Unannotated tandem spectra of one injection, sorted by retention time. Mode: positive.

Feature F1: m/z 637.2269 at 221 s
637.2256=100;635.2115=22;
365.1349=20;322.1747=15;
323.1906=15;603.2872=14;
344.1670=14;181.0494=13;
337.0992=13;325.2018=13

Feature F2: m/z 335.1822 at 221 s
335.1834=100;333.0969=4;
333.1641=3;248.1489=1;
105.0305=1;135.0822=1;
300.0757=1;252.1265=1;
314.1323=1;116.0471=1

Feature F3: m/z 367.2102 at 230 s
365.1341=100;367.2084=65;
365.1912=6;167.0701=5;
221.1110=5;151.0345=5;
239.1782=5;365.2987=5;
135.1209=4;195.1531=4

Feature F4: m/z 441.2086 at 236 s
441.2128=100;425.3123=11;
175.1311=9;117.0928=9;
212.0883=7;124.0348=7;
307.1997=7;173.0979=7;
421.2317=7;186.1801=7

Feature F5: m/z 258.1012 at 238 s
258.1006=100;197.0114=47;
215.0232=46;163.0747=27;
105.0336=25;206.0856=21;
197.0809=20;179.0016=19;
164.0806=15;160.9906=9

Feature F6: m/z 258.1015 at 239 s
258.1033=100;197.0137=39;
215.0208=27;206.0891=16;
105.0353=16;179.0018=15;
197.0838=13;163.0763=11;
118.0947=7;164.0764=7

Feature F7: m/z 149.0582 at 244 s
149.0596=100;105.0335=17;
135.1046=11;132.0004=2;
104.0098=1

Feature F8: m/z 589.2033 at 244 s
337.1041=100;275.0886=40;
338.1047=26;353.2293=24;
261.1058=18;354.2269=14;
349.1928=11;125.0835=8;
299.0862=8;395.2011=7

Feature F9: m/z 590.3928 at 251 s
590.3909=100;245.1332=19;
142.1218=19;305.1698=16;
349.1982=13;351.1770=13;
337.0995=12;347.1777=11;
588.3236=11;333.1904=10

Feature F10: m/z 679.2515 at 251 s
365.1347=100;337.1073=39;
366.1421=28;338.1073=11;
471.1889=8;677.3570=7;
225.9850=5;303.0995=4

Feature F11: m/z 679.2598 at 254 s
365.1355=100;337.1053=51;
366.1404=21;338.1101=10;
149.0582=6;337.1711=6;
367.2060=6;265.1525=5;
334.1180=4;353.2400=4

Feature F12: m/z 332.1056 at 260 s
332.1070=100;149.0605=82;
177.0313=32;140.0141=27;
195.0409=6;178.0306=6;
109.1000=5;122.0030=4;
105.0304=4;313.2081=4

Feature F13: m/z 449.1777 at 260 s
449.1817=100;447.2774=17;
447.2400=9;259.0956=8;
289.1470=8;396.2996=7;
249.1224=6;428.2493=6;
185.0863=6;191.1033=5

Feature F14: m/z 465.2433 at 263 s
465.2450=100;463.2688=20;
133.0645=13;274.1920=13;
129.0753=11;201.0881=10;
305.1682=9;410.2455=9;
302.0954=9;147.1151=9

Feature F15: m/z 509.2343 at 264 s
509.2390=100;506.3286=17;
165.0856=15;109.1011=15;
337.0993=13;496.5219=12;
507.2663=11;137.1341=10;
507.1992=9;507.3309=9

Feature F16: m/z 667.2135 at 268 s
353.0996=100;337.1046=49;
354.1012=10;338.1073=5

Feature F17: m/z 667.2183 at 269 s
353.1000=100;337.1043=49;
354.1043=33;338.1114=15;
353.2353=10;661.4817=8;
664.4063=7;265.1064=7;
351.1832=7;370.1309=7

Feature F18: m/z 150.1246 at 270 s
150.1278=100;135.1039=13;
105.0338=8;120.0792=2;
119.0726=2;106.0362=2;
95.0347=2;99.0044=2;
136.1069=2;122.0268=1

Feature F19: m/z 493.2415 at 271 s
493.2398=100;491.2905=17;
305.1358=15;491.2575=15;
249.1084=11;304.2173=9;
291.1646=8;434.0485=7;
407.1636=7;382.9322=7

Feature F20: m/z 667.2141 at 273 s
337.1044=100;353.0985=58;
354.1039=22;338.1078=14;
227.1396=10;609.2491=9;
610.2579=9;335.1809=8;
335.2169=8;169.0988=7

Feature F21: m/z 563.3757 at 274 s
563.3764=100;561.3392=6;
561.2945=3;337.1089=2;
449.2828=2;353.0939=2;
424.8154=2;521.0226=2;
299.1462=2;532.1353=2

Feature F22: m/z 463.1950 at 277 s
463.1961=100;347.1125=12;
461.2801=6;269.8733=4;
348.1062=4;307.1509=3;
281.0222=3;423.0819=3;
213.0760=3;334.2169=3

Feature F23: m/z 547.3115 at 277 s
337.1036=100;545.3405=31;
233.0791=31;529.3019=26;
338.1093=25;341.1880=20;
123.1202=15;227.1293=14;
359.2025=13;401.2195=13

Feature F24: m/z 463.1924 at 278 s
463.1946=100;347.1118=11;
461.2333=4;348.1093=3;
443.3196=3;288.2022=3;
461.0262=3;304.6925=2;
269.1866=2;461.2025=2

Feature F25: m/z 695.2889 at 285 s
695.2934=100;254.1544=14;
381.1222=14;173.1028=13;
277.2113=12;635.2667=12;
253.1634=12;337.1071=12;
351.2203=12;575.2477=10

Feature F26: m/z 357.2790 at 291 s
357.2810=100;355.2774=15;
247.1712=14;181.1365=8;
215.1761=8;355.2026=8;
171.0989=8;146.0723=7;
282.8695=7;346.7182=7

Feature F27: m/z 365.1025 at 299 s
365.0995=100;363.2130=25;
347.1183=22;347.2200=22;
266.2009=21;301.1844=21;
353.1111=21;201.1542=20;
137.1326=18;152.0607=18

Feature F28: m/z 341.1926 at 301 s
341.1937=100;163.0756=91;
339.1119=33;105.0320=10;
256.1716=7;79.0593=7;
157.0831=7;279.1685=6;
300.1206=6;276.1564=5

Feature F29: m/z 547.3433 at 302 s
337.1028=100;338.1074=36;
545.3481=21;337.0449=13;
231.1738=12;233.0711=12;
431.2675=12;490.2743=11;
232.1337=11;527.9902=10

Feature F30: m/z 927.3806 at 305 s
927.3817=100;923.0167=63;
924.0139=34;867.3622=23;
868.3640=15;807.3411=11;
507.2336=10;677.9702=9;
365.2140=8;790.9843=8

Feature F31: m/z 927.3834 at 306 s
927.3852=100;923.0140=35;
924.0213=21;867.3771=15;
868.3613=10;807.3294=9;
507.2356=8;790.9883=7;
747.3214=7;365.2076=6

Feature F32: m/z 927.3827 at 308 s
927.3844=100;923.0145=30;
867.3726=25;924.0159=23;
687.2979=8;807.3419=8;
507.2352=7;868.3530=7;
565.9688=5;181.1062=5

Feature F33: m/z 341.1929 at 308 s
341.1923=100;163.0742=43;
105.0330=14;339.1075=7;
155.1313=6;271.2169=5;
83.0515=5;339.2328=5;
120.0641=4;170.1190=4

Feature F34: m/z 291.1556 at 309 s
291.1554=100;257.1252=11;
239.2655=9;201.1233=8;
266.9182=8;233.1150=7;
280.1540=7;192.0627=7;
201.0700=7;273.1780=7

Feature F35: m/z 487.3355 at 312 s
487.3348=100;107.0865=15;
479.1794=15;205.1506=13;
261.1480=13;233.1510=13;
469.3103=12;123.0817=11;
97.0264=11;151.1115=11

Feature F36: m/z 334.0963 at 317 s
149.0596=100;150.0630=15;
334.0968=15;105.0335=10

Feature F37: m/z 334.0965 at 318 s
149.0597=100;334.0963=22;
150.0632=13;105.0338=10

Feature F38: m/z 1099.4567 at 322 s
1099.4615=100;980.4185=13;
919.4005=12;1040.4327=11;
1039.4360=9;979.4250=8;
181.1012=7;799.3452=7;
359.2026=6;337.1069=6

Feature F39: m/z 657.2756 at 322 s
338.1086=100;337.1047=93;
339.1112=51;340.1121=35;
149.0595=12;343.1713=12;
341.2002=8;339.0479=7;
142.9439=6;341.1207=5

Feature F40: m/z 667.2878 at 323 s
337.1056=100;338.1093=25;
353.0801=25;373.2291=7;
353.1797=6;665.3459=6;
665.4042=6;339.2512=6;
262.9203=5;339.0998=5

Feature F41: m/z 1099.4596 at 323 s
1099.4556=100;1039.4312=8;
979.4216=8;919.3868=7;
859.3735=5;860.3783=5;
193.0969=5;183.1163=4;
799.3575=4;337.1086=4

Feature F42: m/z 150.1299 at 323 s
150.1274=100;105.0334=76;
135.1050=16;106.0361=4

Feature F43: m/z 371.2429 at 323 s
371.2450=100;149.0568=20;
189.1099=18;127.1097=13;
317.0196=10;191.9819=9;
320.0883=9;153.0909=8;
133.0819=8;125.0928=7

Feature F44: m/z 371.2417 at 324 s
371.2456=100;189.1122=21;
149.0599=19;369.2555=19;
369.1657=15;369.2302=14;
296.2293=13;241.1558=12;
81.0337=11;119.0880=11

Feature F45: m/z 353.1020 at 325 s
233.0780=100;353.0995=77;
234.0842=17;233.2439=5

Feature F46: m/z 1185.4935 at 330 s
1185.4972=100;1125.4655=16;
1065.4530=15;945.4047=12;
563.2977=6;1066.4458=6;
825.3703=6;1005.4215=5;
218.1015=5;221.1319=5

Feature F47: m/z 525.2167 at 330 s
261.1111=100;157.0838=72;
409.1298=56;523.3071=50;
306.0985=46;312.1656=37;
403.1690=32;101.0951=30;
204.0608=30;438.3168=30

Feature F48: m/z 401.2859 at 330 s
401.2859=100;399.3130=4;
175.1434=3;137.1359=3;
196.1787=2;225.0705=2;
79.0205=2;296.2990=2;
186.1403=2;392.1970=2

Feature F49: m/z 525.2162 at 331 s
305.1002=100;261.1092=72;
337.1040=33;441.3338=32;
409.1331=28;523.3622=27;
157.0815=27;245.1419=26;
125.0951=24;410.1196=24

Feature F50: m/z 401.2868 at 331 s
401.2862=100;399.3004=3;
399.2575=3;149.1336=3;
399.1542=3;309.3181=3;
185.0848=3;99.9912=3;
277.8633=3;357.2799=2

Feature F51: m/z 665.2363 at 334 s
351.1209=100;337.1039=47;
352.1229=24;338.1066=17;
353.1231=5

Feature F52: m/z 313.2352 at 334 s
313.2347=100;149.0595=62;
293.2185=4;150.0674=3;
105.0345=3;297.2438=3

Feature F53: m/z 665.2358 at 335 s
351.1203=100;337.1050=77;
352.1240=27;338.1081=16;
353.1269=6

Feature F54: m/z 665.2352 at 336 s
351.1203=100;337.1046=79;
352.1247=21;338.1070=16;
663.4258=5

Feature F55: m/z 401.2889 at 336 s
401.2881=100;399.0779=1;
389.0763=1;398.9950=1;
259.2072=1;399.3094=1;
224.0907=1;271.0716=1;
357.8744=1;105.0404=1

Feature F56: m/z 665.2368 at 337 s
351.1210=100;337.1042=89;
338.1092=22;352.1227=22;
663.4331=13;353.1294=7;
335.1162=5

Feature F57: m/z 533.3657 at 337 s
533.3668=100;531.3653=13;
321.2097=2;325.2831=2;
343.0500=2;233.1581=2;
337.2773=2;410.2036=2;
168.0992=2;80.0319=2

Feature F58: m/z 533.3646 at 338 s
533.3666=100;531.3643=12;
531.3156=4;530.3669=3;
337.1089=3;231.0542=2;
208.2122=2;530.4207=2;
204.0688=2;303.1524=2

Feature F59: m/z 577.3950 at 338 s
577.3929=100;337.1073=24;
261.1093=10;365.1350=6;
275.1288=5;133.0844=5;
403.2202=4;275.0961=4;
137.1004=3;443.1613=3

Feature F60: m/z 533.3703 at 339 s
533.3671=100;149.0584=29;
531.3608=15;307.1167=13;
193.0851=6;347.2181=4;
530.3474=3;334.2246=3;
194.0887=3;351.1367=3

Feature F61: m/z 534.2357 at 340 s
149.0598=100;307.1192=29;
193.0842=19;351.1422=11;
531.3731=10;113.0587=7;
150.0632=6;105.0347=5

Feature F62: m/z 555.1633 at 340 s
555.1558=100;345.1798=32;
133.0863=18;125.0936=16;
541.3390=15;385.2483=14;
240.1699=14;553.2488=14;
270.0825=13;337.1044=13

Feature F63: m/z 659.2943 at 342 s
345.1809=100;337.1057=20;
289.1154=16;346.1911=9;
133.0892=7;316.8549=6;
607.3760=6;657.4494=6;
192.1166=5;129.0747=5

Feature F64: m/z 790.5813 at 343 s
175.1308=100;790.5848=97;
574.3658=77;177.1076=48;
83.0861=45;368.9205=45;
548.7501=45;405.7294=42;
678.9789=42;756.8112=42

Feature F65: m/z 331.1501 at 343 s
149.0605=100;331.1518=43;
201.1191=11;134.1114=7;
199.1664=7;156.1099=7;
145.1201=6;107.0866=6;
137.0902=6;150.0736=5

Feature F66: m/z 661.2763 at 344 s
347.1609=100;337.1040=41;
348.1699=16;345.1828=14;
291.0957=12;338.1107=11;
343.2231=10;659.3814=9;
456.3286=9;365.1356=8

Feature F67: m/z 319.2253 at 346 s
319.2238=100;317.2054=11;
150.0613=8;216.1833=5;
106.0347=5;147.1234=4;
243.1405=4;278.9557=4;
284.8848=4;151.0599=4

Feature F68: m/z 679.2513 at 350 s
337.1047=100;365.1374=59;
338.1088=22;366.1364=14;
676.4097=5;339.1119=5

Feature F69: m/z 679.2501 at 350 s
337.1042=100;365.1367=58;
338.1102=17;366.1404=11;
676.9028=5;676.4005=5

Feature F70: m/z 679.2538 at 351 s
337.1046=100;365.1341=61;
338.1078=23;366.1405=16

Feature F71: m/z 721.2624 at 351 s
365.1367=100;379.1167=35;
163.0758=22;366.1394=18;
380.1160=8;379.0810=6;
89.0605=4;359.2574=4

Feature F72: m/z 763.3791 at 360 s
421.2336=100;365.1349=30;
422.2360=20;321.1418=7;
366.1373=6;146.9806=4

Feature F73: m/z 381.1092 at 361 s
381.1066=100;321.2429=15;
337.1709=10;341.1794=9;
164.0680=9;261.1063=8;
352.1357=8;369.1284=8;
156.8394=8;286.0961=7

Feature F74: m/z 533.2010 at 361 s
362.1285=100;163.0751=16;
503.1365=14;363.1324=9;
105.0332=8;521.1447=7;
399.1109=6;197.0110=5;
301.1096=5;504.1420=5

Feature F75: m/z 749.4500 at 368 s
749.4496=100;746.9708=24;
747.4741=18;133.0856=6;
89.0598=3;177.1114=3;
247.2059=2;291.2311=2;
738.9616=2;738.4539=2

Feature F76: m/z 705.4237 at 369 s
705.4238=100;702.9453=22;
703.4477=16;133.0852=4;
365.1341=3;89.0601=3;
177.1115=3;247.2060=2;
694.9340=2;694.4372=2

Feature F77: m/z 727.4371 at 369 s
727.4360=100;724.9620=23;
725.4600=15;133.0852=4;
177.1121=3;89.0597=2;
247.2061=2;291.2326=2;
716.9476=2;221.1387=1

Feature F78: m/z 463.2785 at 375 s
463.2775=100;89.0589=8;
133.0841=5;461.2824=4;
433.1953=4;199.0916=3;
127.1447=3;460.7917=3;
254.1387=2;385.1817=2

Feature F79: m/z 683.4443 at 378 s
385.1795=100;386.1820=34;
366.1344=17;319.2252=16;
365.1340=15;681.9354=13;
681.4377=11;337.1011=10;
387.1815=10;271.1515=9

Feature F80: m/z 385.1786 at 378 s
385.1765=100;276.1563=3;
361.2245=3;360.2253=3;
167.0716=3;209.1952=2;
375.2149=2;207.1053=2;
225.1662=2;367.2611=2

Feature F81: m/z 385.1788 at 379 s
385.1786=100;133.0836=4;
348.8972=3;89.0626=3;
296.9081=2;258.1565=2;
83.0852=2;263.2435=2;
176.9852=2;91.0555=2

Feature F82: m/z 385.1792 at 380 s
385.1775=100;339.2172=5;
89.0601=3;147.1106=3;
360.2268=3;342.1875=3;
126.0101=3;97.0711=2;
133.1010=2;144.0684=2

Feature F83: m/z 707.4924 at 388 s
707.4924=100;703.5423=1

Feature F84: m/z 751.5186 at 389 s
751.5191=100;749.5818=1

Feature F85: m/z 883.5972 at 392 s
883.5980=100;879.6559=3;
880.6500=2;133.0847=1;
134.0901=1;90.0646=1;
881.5815=1

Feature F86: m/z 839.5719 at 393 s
839.5715=100;835.6190=3;
836.6230=1;501.2592=1;
133.0857=1;89.0588=1

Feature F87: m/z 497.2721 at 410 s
497.2729=100;494.5725=4;
495.3091=3;441.2125=3;
480.4005=3;495.5770=2;
479.3765=2;367.2092=1;
330.0911=1;392.7475=1

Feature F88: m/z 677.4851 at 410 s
677.4821=100;365.1385=14;
337.1027=8;366.1415=6;
338.1082=3;619.4429=2;
355.2818=2;675.4711=2;
179.1548=2;435.3247=1

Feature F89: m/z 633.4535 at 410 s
633.4553=100;630.2441=6;
311.2526=3;631.4334=3;
631.2454=2;631.3912=2;
630.5006=2;261.0998=1;
630.4198=1;525.3888=1

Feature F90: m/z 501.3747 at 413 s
501.3756=100;499.3748=24;
393.2184=1;226.9516=1;
498.3187=1;498.2738=1

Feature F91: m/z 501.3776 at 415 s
501.3777=100;499.3736=12;
499.2786=2;498.2496=1;
115.0728=1;499.3235=1;
175.1207=1;350.8119=1;
399.3221=1;331.2004=1

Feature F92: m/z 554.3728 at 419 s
554.3751=100;233.1715=4;
273.1901=4;117.0925=3;
175.1332=3;258.1416=3;
499.3694=3;420.8778=3;
543.3716=2;551.3834=2

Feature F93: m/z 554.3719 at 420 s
554.3733=100;215.1428=3;
551.3788=3;552.3961=2;
212.1589=2;361.2430=2;
551.6178=2;551.3505=2;
186.1309=2;551.8377=2

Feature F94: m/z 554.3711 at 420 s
554.3728=100;117.0893=6;
496.4195=3;552.4055=3;
375.2107=3;511.3071=2;
316.2823=2;141.0713=2;
181.0887=2;173.1152=2

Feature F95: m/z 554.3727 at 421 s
554.3721=100;186.1255=6;
337.1096=4;216.9228=4;
515.2902=4;233.1844=4;
277.1092=4;242.2840=4;
551.3610=3;550.6020=3

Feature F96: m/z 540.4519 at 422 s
540.4515=100;523.4220=73;
117.0942=60;89.0579=52;
177.1118=51;186.1265=26;
524.4191=23;538.4268=20;
360.2845=19;133.0808=17

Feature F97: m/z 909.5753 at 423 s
909.5782=100;907.5453=29;
906.5059=10;905.4938=9;
905.9860=9;907.0089=8;
888.4005=8;226.9391=7;
195.1161=7;140.0448=7

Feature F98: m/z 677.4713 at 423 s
677.4802=100;365.1366=26;
337.1078=15;366.1404=12;
338.1026=3;674.4169=3;
675.3666=2;205.1456=2;
236.1425=2;520.2499=2

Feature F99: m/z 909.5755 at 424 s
909.5770=100;907.5445=26;
863.5614=16;906.5020=10;
87.0434=9;805.5324=7;
864.5878=7;905.6285=7;
684.9042=6;906.6190=6

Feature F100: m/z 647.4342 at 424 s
337.1028=100;647.4294=65;
338.0998=10;645.4088=10;
337.0552=6;351.2092=5;
529.3459=5;319.2200=4

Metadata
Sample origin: Homo sapiens
Instrument: maXis
Material: feces
Title: Danone fermentation study
Tags: fecal, fermentation, fermented foods
